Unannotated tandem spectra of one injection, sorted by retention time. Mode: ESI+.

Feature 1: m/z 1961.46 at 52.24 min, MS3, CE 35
BEGIN PEAKS
1817.2192 20
1823.3669 21
1840.1460 27
1877.3506 62
1880.2334 100
1881.4031 16
1883.2070 48
1885.3115 75
1890.4875 20
1922.2937 94
1925.1470 18
1930.4341 69
1932.6895 21
1958.4377 69
END PEAKS

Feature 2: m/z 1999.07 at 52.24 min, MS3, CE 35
BEGIN PEAKS
1931.9939 10
1933.7791 27
1938.8953 22
1957.1516 20
1958.6748 100
1961.0144 56
1964.5828 15
1970.2329 21
1977.5635 38
1980.8699 27
1984.5391 67
1988.6721 8
1991.0334 13
1996.0857 8
END PEAKS

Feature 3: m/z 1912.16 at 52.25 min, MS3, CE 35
BEGIN PEAKS
1694.7114 43
1834.2041 14
1837.2051 13
1839.1055 23
1853.0188 31
1863.2505 100
1868.2288 99
1877.5212 17
1884.4890 19
1889.0066 18
1891.4219 39
1895.1694 28
1904.4541 26
1907.7217 44
END PEAKS

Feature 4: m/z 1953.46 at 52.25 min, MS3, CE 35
BEGIN PEAKS
1770.8257 11
1803.1326 11
1838.5479 25
1888.0911 73
1891.3179 18
1902.2410 14
1907.0852 12
1916.6860 11
1928.8413 11
1931.5869 48
1932.8145 17
1938.3237 16
1947.9548 31
1951.2280 100
END PEAKS

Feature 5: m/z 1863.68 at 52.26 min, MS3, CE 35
BEGIN PEAKS
1598.8104 15
1706.8862 12
1761.2319 55
1762.0980 38
1787.9824 11
1806.8882 18
1816.5474 12
1829.0480 13
1840.1058 22
1844.9568 100
1850.1660 68
1852.4180 44
1856.3729 26
1856.9735 13
END PEAKS

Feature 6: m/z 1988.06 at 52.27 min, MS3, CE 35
BEGIN PEAKS
1843.6975 9
1855.8594 15
1861.6938 11
1882.6416 18
1924.7634 93
1929.6035 55
1951.0603 15
1955.6882 9
1960.0442 18
1961.4910 13
1965.2244 10
1967.5203 100
1976.7227 11
1983.6707 54
END PEAKS

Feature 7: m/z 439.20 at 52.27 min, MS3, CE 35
BEGIN PEAKS
281.1068 5
326.1686 70
340.1883 19
394.2075 8
411.3274 100
END PEAKS

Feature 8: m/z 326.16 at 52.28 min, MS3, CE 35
BEGIN PEAKS
213.0428 94
227.1349 15
281.1430 100
END PEAKS

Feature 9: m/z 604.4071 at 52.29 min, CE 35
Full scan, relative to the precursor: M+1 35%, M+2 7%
BEGIN PEAKS
213.0793 8
227.1145 6
281.2241 8
326.1840 36
340.1916 5
360.2796 4
392.3370 11
411.2687 26
439.2084 100
473.3607 8
586.3950 18
END PEAKS

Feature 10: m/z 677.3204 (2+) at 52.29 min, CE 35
BEGIN PEAKS
457.7349 18
511.3506 36
512.3701 100
546.2180 57
560.3653 20
561.5569 18
562.4828 25
564.6334 50
588.4498 20
633.6666 19
659.4128 75
660.4211 18
811.9872 18
893.8203 23
END PEAKS

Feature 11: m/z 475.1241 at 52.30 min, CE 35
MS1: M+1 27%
BEGIN PEAKS
271.0814 100
END PEAKS

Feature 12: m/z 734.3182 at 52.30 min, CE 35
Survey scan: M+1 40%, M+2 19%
BEGIN PEAKS
475.2142 32
489.1778 16
503.2935 10
552.4866 6
561.3370 26
568.3163 4
574.2745 6
588.2393 100
602.3082 79
603.4547 8
616.3598 8
645.1160 23
715.3763 24
716.2178 17
END PEAKS

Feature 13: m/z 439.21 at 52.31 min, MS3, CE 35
BEGIN PEAKS
281.1400 5
326.1394 79
340.2134 18
394.2495 5
411.3272 100
END PEAKS

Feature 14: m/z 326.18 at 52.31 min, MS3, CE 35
BEGIN PEAKS
213.0825 100
227.1459 14
281.2109 90
END PEAKS

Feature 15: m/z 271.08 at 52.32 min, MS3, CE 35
BEGIN PEAKS
120.9703 5
145.0195 13
149.0260 25
152.9542 63
159.1071 12
187.0853 9
215.1158 100
225.0689 16
243.1404 67
253.0969 37
END PEAKS

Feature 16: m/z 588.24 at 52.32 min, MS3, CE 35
BEGIN PEAKS
398.3573 12
415.2062 4
447.2791 6
471.2115 5
475.0823 100
560.0839 10
END PEAKS

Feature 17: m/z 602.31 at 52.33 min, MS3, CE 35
BEGIN PEAKS
277.1426 7
376.2114 12
390.3011 6
426.2801 9
439.1508 14
455.4366 7
457.0514 6
461.2628 9
475.1721 9
489.2411 100
503.2690 48
557.3680 39
574.4379 93
585.2823 7
END PEAKS

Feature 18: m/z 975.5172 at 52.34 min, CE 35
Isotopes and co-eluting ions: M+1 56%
BEGIN PEAKS
673.8737 44
797.5401 38
803.4352 74
816.0244 30
842.8849 33
852.8542 80
860.3138 43
861.3871 55
908.8447 50
909.5399 100
916.2870 41
945.3854 41
956.5547 48
957.5215 76
END PEAKS

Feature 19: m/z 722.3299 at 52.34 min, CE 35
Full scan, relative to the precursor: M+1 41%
BEGIN PEAKS
263.1905 23
274.1454 17
343.1672 6
415.1588 21
432.2946 8
449.2585 59
460.1739 100
557.2637 12
704.4578 6
END PEAKS

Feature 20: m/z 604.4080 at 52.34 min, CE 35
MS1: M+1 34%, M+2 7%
BEGIN PEAKS
213.1235 8
227.0589 6
281.2244 7
326.0985 39
360.1623 6
392.3220 10
411.3324 27
439.2917 100
445.3698 6
473.3126 20
487.2593 4
558.3353 4
586.3719 16
END PEAKS

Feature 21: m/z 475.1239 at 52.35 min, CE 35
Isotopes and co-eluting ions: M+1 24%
BEGIN PEAKS
271.0669 100
END PEAKS

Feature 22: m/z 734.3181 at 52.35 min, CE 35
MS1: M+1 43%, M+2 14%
BEGIN PEAKS
447.1499 5
475.0992 37
489.2812 5
561.2691 29
588.1583 100
602.2999 22
603.3699 6
645.2708 19
715.5763 11
716.3907 15
END PEAKS

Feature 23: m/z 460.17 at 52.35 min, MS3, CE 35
BEGIN PEAKS
159.1043 7
246.1883 8
274.0634 100
331.1868 52
343.1252 29
356.2423 7
415.1525 74
430.1913 5
432.3796 9
442.3722 13
END PEAKS

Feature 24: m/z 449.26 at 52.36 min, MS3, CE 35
BEGIN PEAKS
239.2467 4
256.2104 6
263.1292 12
267.2668 5
284.0359 21
301.1232 5
432.1756 100
END PEAKS

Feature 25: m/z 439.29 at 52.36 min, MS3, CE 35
BEGIN PEAKS
212.9365 4
326.1843 79
340.2580 13
394.4055 6
411.3113 100
END PEAKS

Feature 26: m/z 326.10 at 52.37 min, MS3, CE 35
BEGIN PEAKS
213.0107 100
227.0456 18
281.1075 85
END PEAKS

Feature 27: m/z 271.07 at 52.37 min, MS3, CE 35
BEGIN PEAKS
144.9979 12
148.9501 28
152.9838 75
158.8968 8
187.0102 11
215.0722 100
225.1284 10
243.0689 96
253.1069 41
END PEAKS

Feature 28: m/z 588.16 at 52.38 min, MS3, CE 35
BEGIN PEAKS
398.2697 13
447.2124 7
475.0791 100
560.1202 9
END PEAKS

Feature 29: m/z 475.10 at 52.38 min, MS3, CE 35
BEGIN PEAKS
274.1491 7
284.0411 14
285.2372 42
302.2312 40
447.1584 100
457.1570 11
END PEAKS

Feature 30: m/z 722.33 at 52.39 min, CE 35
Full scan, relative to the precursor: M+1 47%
BEGIN PEAKS
263.2247 24
274.1811 17
343.1224 8
415.2128 22
432.2364 8
449.3525 63
460.1464 100
557.4454 10
END PEAKS

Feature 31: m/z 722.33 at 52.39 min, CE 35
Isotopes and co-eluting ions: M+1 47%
BEGIN PEAKS
263.1065 22
274.0742 17
343.1218 5
415.1689 18
432.2863 5
449.2778 57
450.2690 8
460.1434 100
461.1708 13
557.2534 10
704.2914 4
END PEAKS

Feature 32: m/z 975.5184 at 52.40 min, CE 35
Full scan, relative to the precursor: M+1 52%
BEGIN PEAKS
725.1140 20
740.0581 28
792.8150 52
803.4319 29
804.1198 20
844.3002 35
851.6450 21
852.8041 100
859.9728 27
861.2303 37
882.5922 22
909.2734 24
955.3076 52
956.8481 21
END PEAKS

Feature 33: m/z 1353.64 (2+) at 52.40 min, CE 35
BEGIN PEAKS
1911.0262 11
1925.9386 20
1934.0179 18
1953.3165 100
1957.1394 28
1961.9830 57
1971.3864 19
1974.7269 40
1978.3586 26
1980.0621 46
1985.4393 63
1988.0344 48
1991.3815 23
1997.5050 25
END PEAKS

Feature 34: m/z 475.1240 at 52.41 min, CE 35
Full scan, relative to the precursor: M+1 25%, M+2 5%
BEGIN PEAKS
271.0729 100
END PEAKS

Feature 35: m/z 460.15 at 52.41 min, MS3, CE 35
BEGIN PEAKS
159.0599 10
246.1579 10
274.1015 100
331.1370 52
343.1790 34
356.3279 9
415.2074 85
432.1705 8
442.3110 11
END PEAKS

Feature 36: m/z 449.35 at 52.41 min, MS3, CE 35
BEGIN PEAKS
239.1439 4
256.1203 8
263.0603 12
267.1592 8
284.1158 18
301.2172 5
432.2826 100
END PEAKS

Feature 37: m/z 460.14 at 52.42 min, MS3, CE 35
BEGIN PEAKS
159.1499 9
187.2242 5
246.0876 8
274.1638 100
331.1622 64
343.1216 25
356.3756 9
373.2873 5
415.1698 91
432.3087 9
442.2156 9
END PEAKS

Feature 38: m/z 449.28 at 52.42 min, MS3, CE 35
BEGIN PEAKS
239.0796 4
256.0755 7
263.2590 8
267.0394 4
284.0491 23
301.2240 5
414.2692 7
432.2174 100
END PEAKS

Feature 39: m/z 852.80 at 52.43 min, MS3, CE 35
BEGIN PEAKS
224.2767 27
559.4875 23
560.6213 11
633.5341 34
690.0541 100
END PEAKS

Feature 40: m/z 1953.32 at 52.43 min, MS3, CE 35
BEGIN PEAKS
1815.5237 4
1871.9651 6
1874.0540 35
1875.9614 14
1891.8552 5
1908.1870 6
1910.8582 5
1923.5361 6
1936.2949 87
1942.6707 8
1944.5508 100
1946.0366 5
1947.8269 12
1949.9072 61
END PEAKS

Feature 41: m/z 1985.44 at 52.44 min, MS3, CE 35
BEGIN PEAKS
1849.5642 6
1858.8074 5
1906.6155 21
1911.9932 8
1914.4106 6
1934.4185 100
1948.2947 4
1954.5647 9
1961.7427 49
1964.3875 7
1967.3726 8
1969.3196 10
1975.9690 18
1978.9539 19
END PEAKS

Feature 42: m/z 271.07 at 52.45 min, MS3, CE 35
BEGIN PEAKS
145.0065 11
148.8971 28
153.0098 67
159.0539 14
186.9396 10
197.0851 5
215.1040 100
225.1241 17
228.9983 7
243.1468 67
253.1799 41
END PEAKS

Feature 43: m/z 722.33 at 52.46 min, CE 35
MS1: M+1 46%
BEGIN PEAKS
263.1213 23
274.0431 14
343.1588 5
415.2789 17
432.3455 7
449.2734 55
460.2315 100
557.2693 10
704.4528 5
END PEAKS

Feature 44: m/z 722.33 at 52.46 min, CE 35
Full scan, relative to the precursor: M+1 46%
BEGIN PEAKS
263.1436 21
274.0423 14
343.1776 4
415.1905 15
432.2010 5
449.2717 52
450.3619 7
460.1962 100
461.1685 15
557.2995 7
END PEAKS

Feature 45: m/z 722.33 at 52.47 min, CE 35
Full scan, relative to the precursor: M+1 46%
BEGIN PEAKS
263.0706 24
264.1797 13
274.0108 14
275.1601 10
415.1622 11
416.1589 16
449.3456 30
450.2847 51
451.3247 15
460.1793 55
461.1865 100
462.1957 36
558.3438 9
559.3036 6
END PEAKS

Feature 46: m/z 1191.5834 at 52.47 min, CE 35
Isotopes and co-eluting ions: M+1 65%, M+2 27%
BEGIN PEAKS
661.2302 36
665.3481 31
831.5333 36
833.7061 40
931.2357 39
949.5852 34
960.0908 41
983.6348 38
1009.5133 40
1075.1272 83
1128.4858 40
1140.4542 100
1173.7905 43
1179.0338 59
END PEAKS

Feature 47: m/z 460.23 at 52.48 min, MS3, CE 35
BEGIN PEAKS
159.0713 8
187.0559 4
246.1776 11
256.1646 5
273.5648 12
274.1892 100
331.2547 52
343.1759 30
356.2161 9
415.1101 82
432.2930 9
442.2391 11
END PEAKS

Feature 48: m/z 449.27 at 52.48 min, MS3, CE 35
BEGIN PEAKS
256.1828 8
263.1634 13
267.1120 4
284.1746 20
301.1601 4
432.2395 100
END PEAKS

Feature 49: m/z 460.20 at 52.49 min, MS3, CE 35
BEGIN PEAKS
158.9900 7
187.0190 5
246.1243 10
274.0735 100
331.2273 63
343.1324 34
356.3640 6
415.2038 86
432.2507 11
442.2102 13
END PEAKS

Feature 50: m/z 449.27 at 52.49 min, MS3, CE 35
BEGIN PEAKS
256.0701 6
263.1472 10
267.1420 7
284.1845 20
432.2634 100
END PEAKS

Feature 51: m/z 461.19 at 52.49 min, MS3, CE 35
BEGIN PEAKS
159.1126 8
159.9571 8
187.1560 9
246.2696 8
247.1699 8
274.0603 65
275.1664 83
331.2541 45
332.2884 54
343.0757 15
344.1982 40
415.6538 45
416.2791 100
433.1281 8
END PEAKS

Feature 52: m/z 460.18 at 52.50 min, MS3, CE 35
BEGIN PEAKS
159.0193 10
246.2620 14
274.0734 100
331.2341 52
343.0524 27
415.1357 77
432.0999 12
442.2334 16
END PEAKS

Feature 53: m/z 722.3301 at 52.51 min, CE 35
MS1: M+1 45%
BEGIN PEAKS
263.1129 25
274.0682 16
343.1929 6
415.2551 22
432.3078 8
449.2805 63
450.2742 11
460.1762 100
461.2065 15
557.2642 9
704.4184 5
END PEAKS

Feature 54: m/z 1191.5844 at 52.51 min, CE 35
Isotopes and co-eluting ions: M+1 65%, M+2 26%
BEGIN PEAKS
758.5637 46
922.6522 67
935.4336 49
979.6454 44
986.5182 56
1001.3346 64
1025.4149 53
1078.7893 58
1086.7775 61
1107.6422 43
1113.6831 47
1172.4180 81
1173.7490 100
1175.0322 80
END PEAKS

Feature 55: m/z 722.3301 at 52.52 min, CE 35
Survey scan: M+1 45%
BEGIN PEAKS
263.1395 26
264.2285 9
274.1079 17
275.0578 10
415.2936 14
416.1348 16
417.2102 7
449.2975 28
450.2360 52
451.2513 16
460.1546 52
461.1550 100
462.1923 29
558.3269 14
END PEAKS

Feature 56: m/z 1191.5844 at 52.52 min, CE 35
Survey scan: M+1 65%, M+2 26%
BEGIN PEAKS
718.3719 59
831.6217 74
948.3015 66
951.8362 61
1010.4998 54
1045.9644 62
1046.7739 56
1054.7971 78
1062.2012 54
1065.5208 58
1094.5914 65
1097.3380 64
1099.1292 50
1162.7308 100
END PEAKS

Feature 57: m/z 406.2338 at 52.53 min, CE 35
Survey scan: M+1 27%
BEGIN PEAKS
156.0988 17
167.1636 9
195.0368 15
213.0220 5
223.0603 100
241.1591 32
388.2191 24
END PEAKS

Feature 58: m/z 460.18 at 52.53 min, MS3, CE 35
BEGIN PEAKS
159.0549 11
246.1844 9
274.0870 100
331.2494 47
343.1440 24
415.2198 61
432.2838 10
442.1499 7
END PEAKS

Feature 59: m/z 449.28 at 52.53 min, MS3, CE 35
BEGIN PEAKS
256.2037 9
263.1787 10
267.1447 6
284.1220 22
301.1454 4
432.2069 100
END PEAKS

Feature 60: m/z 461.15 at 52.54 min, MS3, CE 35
BEGIN PEAKS
187.3224 8
246.0629 13
247.2433 9
273.0722 9
274.1141 70
275.0592 85
331.2789 40
332.2379 59
343.1400 20
344.2155 23
415.5223 20
416.2841 100
433.1538 11
443.4078 14
END PEAKS

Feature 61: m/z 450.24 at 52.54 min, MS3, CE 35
BEGIN PEAKS
263.1985 6
264.3013 8
268.1949 5
284.6069 9
285.2433 6
302.1561 5
387.3310 8
432.3793 11
433.1534 100
END PEAKS

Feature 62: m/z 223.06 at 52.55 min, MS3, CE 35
BEGIN PEAKS
167.1065 13
194.9507 100
END PEAKS

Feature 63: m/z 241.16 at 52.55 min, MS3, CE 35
BEGIN PEAKS
156.1087 100
213.1365 81
END PEAKS

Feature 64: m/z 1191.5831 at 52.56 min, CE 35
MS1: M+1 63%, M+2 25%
BEGIN PEAKS
430.1427 25
741.4016 45
764.8788 61
783.8527 22
858.4163 16
977.2827 21
984.6520 50
1040.0931 16
1071.8652 100
1080.7189 35
1085.7603 23
1147.5684 17
1173.7400 85
1178.4991 19
END PEAKS

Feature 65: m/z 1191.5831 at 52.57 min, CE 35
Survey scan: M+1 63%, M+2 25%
BEGIN PEAKS
589.4500 38
641.1135 40
779.5693 57
899.5636 44
937.3632 38
1019.9431 44
1044.7966 61
1045.6810 50
1053.8193 52
1055.5962 45
1057.7350 74
1082.8943 100
1092.2849 79
1118.7074 46
END PEAKS

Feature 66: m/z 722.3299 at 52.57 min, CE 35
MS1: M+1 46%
BEGIN PEAKS
263.1226 19
264.1988 15
274.0779 12
275.1574 9
415.2091 10
416.1800 17
449.3377 36
450.2795 50
451.3852 8
460.2390 52
461.1476 100
462.2408 18
558.3385 11
705.3723 8
END PEAKS

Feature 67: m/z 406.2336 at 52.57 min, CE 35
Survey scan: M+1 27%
BEGIN PEAKS
156.0803 20
167.1160 6
195.0484 16
213.1491 5
223.0652 100
241.0724 34
360.3635 4
388.2429 22
END PEAKS

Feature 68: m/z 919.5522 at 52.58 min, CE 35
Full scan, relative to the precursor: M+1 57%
BEGIN PEAKS
576.3607 12
675.4141 53
743.4378 4
760.4182 7
770.3480 9
788.4555 100
901.5430 21
END PEAKS

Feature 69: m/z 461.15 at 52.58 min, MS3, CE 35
BEGIN PEAKS
159.9837 11
246.1921 13
247.1123 9
257.2880 7
274.0950 90
275.1670 98
331.1813 71
332.2697 67
343.1697 17
344.1434 42
415.2775 33
416.2096 100
433.1809 30
443.2298 12
END PEAKS

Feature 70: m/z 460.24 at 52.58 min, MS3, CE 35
BEGIN PEAKS
159.1408 5
188.1629 4
246.1604 10
274.0244 100
331.2074 66
332.2357 14
343.1925 39
356.2362 9
415.1950 78
432.3099 27
442.3585 9
END PEAKS

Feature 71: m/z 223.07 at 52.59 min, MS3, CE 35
BEGIN PEAKS
167.1611 16
194.9692 100
END PEAKS

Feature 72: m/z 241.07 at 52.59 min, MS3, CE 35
BEGIN PEAKS
156.1335 97
213.0814 100
END PEAKS

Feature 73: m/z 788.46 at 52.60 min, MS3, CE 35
BEGIN PEAKS
489.2151 42
494.4968 18
562.3679 19
574.6027 18
576.4778 30
602.4429 42
607.2990 58
657.3541 24
673.2623 48
675.3576 100
689.2602 22
717.2027 18
760.3981 41
770.3936 82
END PEAKS

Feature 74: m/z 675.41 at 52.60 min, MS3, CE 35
BEGIN PEAKS
277.1049 38
392.1606 34
449.0475 26
489.2392 23
494.3191 100
544.2844 29
558.3167 21
560.2920 26
562.4171 29
604.4682 29
612.3162 18
629.5844 45
647.5512 50
657.4430 85
END PEAKS

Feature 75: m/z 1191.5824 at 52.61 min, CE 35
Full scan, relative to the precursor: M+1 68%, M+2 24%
BEGIN PEAKS
690.5561 70
753.1766 57
925.9595 67
931.5828 100
953.7013 59
954.6206 64
979.7151 72
1022.6302 56
1055.3141 64
1068.9033 65
1080.4233 75
1108.0289 61
1126.5923 75
1175.9950 74
END PEAKS

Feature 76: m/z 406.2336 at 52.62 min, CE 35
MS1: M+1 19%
BEGIN PEAKS
156.0629 18
167.0752 8
194.9859 15
213.1533 5
223.0794 100
241.0910 35
388.2262 21
END PEAKS

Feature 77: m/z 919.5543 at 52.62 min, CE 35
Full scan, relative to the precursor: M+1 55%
BEGIN PEAKS
494.1372 7
576.4005 25
604.4517 5
647.2339 11
657.2817 23
673.4265 5
675.2584 64
717.2869 6
742.8236 6
743.5361 4
760.2914 13
770.4307 16
788.3973 100
901.5300 17
END PEAKS

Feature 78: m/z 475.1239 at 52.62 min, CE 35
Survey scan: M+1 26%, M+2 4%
BEGIN PEAKS
271.1475 85
272.1008 100
END PEAKS

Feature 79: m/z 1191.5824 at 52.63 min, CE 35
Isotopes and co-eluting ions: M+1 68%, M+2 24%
BEGIN PEAKS
774.3677 49
989.0162 68
1014.8156 40
1018.2568 100
1031.7340 53
1062.8247 68
1067.1973 51
1068.7404 79
1087.4727 43
1109.0090 82
1109.8483 42
1126.0293 41
1126.9165 80
1157.7214 77
END PEAKS

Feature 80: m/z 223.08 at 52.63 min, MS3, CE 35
BEGIN PEAKS
167.1093 16
195.0625 100
END PEAKS

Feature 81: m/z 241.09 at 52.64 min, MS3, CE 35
BEGIN PEAKS
156.0537 100
213.0473 81
END PEAKS

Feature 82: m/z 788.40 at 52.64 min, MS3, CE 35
BEGIN PEAKS
461.1088 12
489.2061 21
494.1389 22
602.2726 46
607.3555 47
630.3713 12
657.3997 33
673.3121 10
675.3901 100
689.1602 23
742.4415 16
743.4844 13
760.3100 28
770.3819 42
END PEAKS

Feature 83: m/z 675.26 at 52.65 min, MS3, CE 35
BEGIN PEAKS
306.2716 16
376.2309 20
395.1577 44
399.2525 51
445.1567 41
466.5166 31
488.9799 66
494.3316 64
562.3253 100
576.2345 63
629.6199 20
630.4359 39
647.2470 46
657.3506 98
END PEAKS

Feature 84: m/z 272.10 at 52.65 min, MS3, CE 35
BEGIN PEAKS
144.9635 9
149.1243 28
150.0168 26
152.8752 62
154.0149 68
160.0937 11
173.8627 8
187.8088 15
215.3635 29
216.1354 92
226.1603 7
243.0545 11
244.1675 100
254.1637 71
END PEAKS

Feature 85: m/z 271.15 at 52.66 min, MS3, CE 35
BEGIN PEAKS
145.1558 17
148.9057 33
150.0597 30
153.0223 92
153.9966 25
158.9762 16
165.9477 14
215.0862 100
216.1171 84
226.0600 38
243.0977 50
244.1931 43
253.1203 30
254.1517 35
END PEAKS

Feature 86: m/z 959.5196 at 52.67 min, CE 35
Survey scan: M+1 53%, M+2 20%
BEGIN PEAKS
523.9297 30
538.5492 43
596.2494 64
679.4368 34
732.5662 28
772.4907 39
773.5226 24
774.4446 53
846.4751 100
891.9506 25
931.7280 46
939.9343 57
940.6732 41
941.4214 26
END PEAKS

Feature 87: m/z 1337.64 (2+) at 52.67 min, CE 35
BEGIN PEAKS
1997.9567 100
END PEAKS

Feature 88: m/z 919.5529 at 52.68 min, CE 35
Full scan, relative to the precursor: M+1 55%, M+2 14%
BEGIN PEAKS
576.3506 10
675.3118 49
760.5095 5
770.5089 4
788.4445 100
901.4893 18
END PEAKS

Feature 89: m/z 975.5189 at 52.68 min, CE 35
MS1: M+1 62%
BEGIN PEAKS
427.4637 45
626.1649 47
733.4610 49
767.2076 38
772.1959 52
790.5814 41
813.3791 38
829.4256 55
832.6287 40
860.3902 48
894.6418 49
901.6288 37
917.9794 100
958.7310 37
END PEAKS

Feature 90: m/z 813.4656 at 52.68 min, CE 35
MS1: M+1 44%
BEGIN PEAKS
381.4595 22
439.4864 63
457.2414 100
497.0449 21
538.4333 33
553.3848 28
615.2896 49
633.0069 24
635.4081 27
637.4975 24
681.5214 71
689.6642 24
747.7852 26
794.3504 27
END PEAKS

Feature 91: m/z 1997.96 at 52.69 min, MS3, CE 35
BEGIN PEAKS
1822.1543 5
1856.8545 46
1885.9233 15
1921.3291 16
1931.6907 12
1944.9084 13
1949.6882 19
1967.8376 7
1974.8567 12
1976.6169 17
1983.0549 9
1991.2869 100
1991.9758 13
1995.8923 7
END PEAKS

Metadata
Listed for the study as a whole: food metagenome, blank sample
Mass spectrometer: LTQ-FT (Thermo Fisher Scientific)
Sample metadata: organism: food metagenome; food: Natto
Study: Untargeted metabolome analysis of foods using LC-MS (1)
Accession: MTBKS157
